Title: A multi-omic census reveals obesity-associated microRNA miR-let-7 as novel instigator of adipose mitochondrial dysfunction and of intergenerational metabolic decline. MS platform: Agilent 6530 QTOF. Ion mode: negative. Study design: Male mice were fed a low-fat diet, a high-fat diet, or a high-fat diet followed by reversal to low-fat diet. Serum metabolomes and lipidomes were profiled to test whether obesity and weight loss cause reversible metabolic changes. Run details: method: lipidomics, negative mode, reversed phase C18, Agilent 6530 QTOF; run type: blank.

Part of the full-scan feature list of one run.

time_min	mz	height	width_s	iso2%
9.74	253.034	1.7e3	20	-
9.74	401.139	1.4e3	24	-
9.74	240.101	1.3e3	7	-
9.74	142.119	1.3e3	14	-
9.74	811.757	1.2e3	10	-
9.74	423.135	1.1e3	7	-
9.74	466.315	9.6e2	6	-
9.75	274.966	1.2e3	10	-
9.75	493.024	1.0e3	68	-
9.76	864.730	1.3e3	6	-
9.76	540.005	9.2e2	10	-
9.77	750.734	1.6e3	8	-
9.77	430.160	1.1e3	20	-
9.77	381.229	9.8e2	13	-
9.78	277.187	1.7e3	71	-
9.78	1036.996	1.3e3	5	-
9.78	848.977	9.4e2	3	-
9.79	179.062	1.5e3	12	-
9.79	159.114	1.2e3	13	-
9.79	269.246	1.2e3	6	-
9.79	219.009	1.7e3	31	-
9.79	487.307	1.3e3	55	-
9.80	629.014	9.3e2	16	-
9.81	203.027	1.6e3	3	-
9.81	301.011	1.5e3	23	-
9.81	367.005	1.3e3	5	-
9.81	397.229	9.9e2	38	-
9.82	299.146	1.5e3	3	-
9.82	1037.007	1.3e3	5	-
9.82	255.015	1.1e3	10	-
9.83	726.974	1.0e3	9	-
9.84	282.978	1.2e3	40	-
9.84	203.031	1.6e3	4	-
9.84	482.153	1.6e3	159	-
9.84	138.023	1.4e3	82	-
9.84	226.001	1.1e3	22	-
9.85	202.032	1.5e3	4	-
9.85	182.991	1.2e3	3	-
9.85	417.318	1.0e3	9	-
9.85	848.986	9.2e2	17	-
9.86	227.204	1.3e3	46	-
9.86	347.151	9.8e2	5	-
9.87	219.012	1.4e3	7	-
9.87	826.998	9.7e2	10	-
9.87	553.018	9.1e2	8	-
9.88	806.995	1.3e3	141	-
9.88	241.217	1.1e3	17	-
9.88	337.234	1.1e3	8	-
9.88	98.945	1.1e3	4	-
9.89	96.971	1.4e3	35	-
9.89	195.084	1.3e3	3	-
9.89	381.164	1.1e3	4	-
9.89	775.612	1.1e3	54	-
9.89	409.313	1.7e3	89	-
9.89	423.131	1.3e3	19	-
9.89	157.087	1.1e3	20	-
9.89	156.030	1.1e3	19	-
9.90	340.127	1.3e3	12	-
9.90	711.006	9.9e2	19	-
9.91	226.982	1.3e3	30	-
9.91	146.975	1.1e3	22	-
9.91	115.044	9.5e2	7	-
9.92	403.120	1.4e3	15	-
9.93	421.155	1.5e3	4	-
9.93	375.178	1.3e3	13	-
9.94	203.029	1.7e3	8	-
9.94	553.027	1.1e3	21	-
9.94	171.103	1.6e3	19	-
9.94	155.029	1.5e3	4	-
9.94	1036.998	1.3e3	16	-
9.94	456.024	9.5e2	18	-
9.96	467.306	1.1e3	36	-
9.96	966.001	1.0e3	6	-
9.96	629.013	9.9e2	5	-
9.97	353.206	1.6e3	19	-
9.97	221.004	1.4e3	9	-
9.97	242.067	1.1e3	3	-
9.97	352.215	1.1e3	51	-
9.97	171.140	1.1e3	3	-
9.97	161.048	1.1e3	14	-
9.97	620.027	9.6e2	50	-
9.97	195.997	9.5e2	5	-
9.98	239.001	1.5e3	8	-
9.98	489.287	1.3e3	63	-
9.98	373.203	1.2e3	16	-
9.98	389.033	1.2e3	3	-
9.98	297.247	1.1e3	25	-
9.98	303.003	1.1e3	15	-
9.98	292.030	9.8e2	8	-
9.98	538.025	9.5e2	14	-
9.99	383.176	1.5e3	80	-
9.99	663.014	1.1e3	22	-
9.99	137.035	9.5e2	7	-
9.99	780.743	9.3e2	8	-
9.99	378.104	9.2e2	5	-
9.99	824.767	9.2e2	6	-
10.00	159.081	1.7e3	5	-
10.00	274.966	1.3e3	45	-
10.00	226.986	1.2e3	6	-
10.00	325.186	1.0e3	22	-
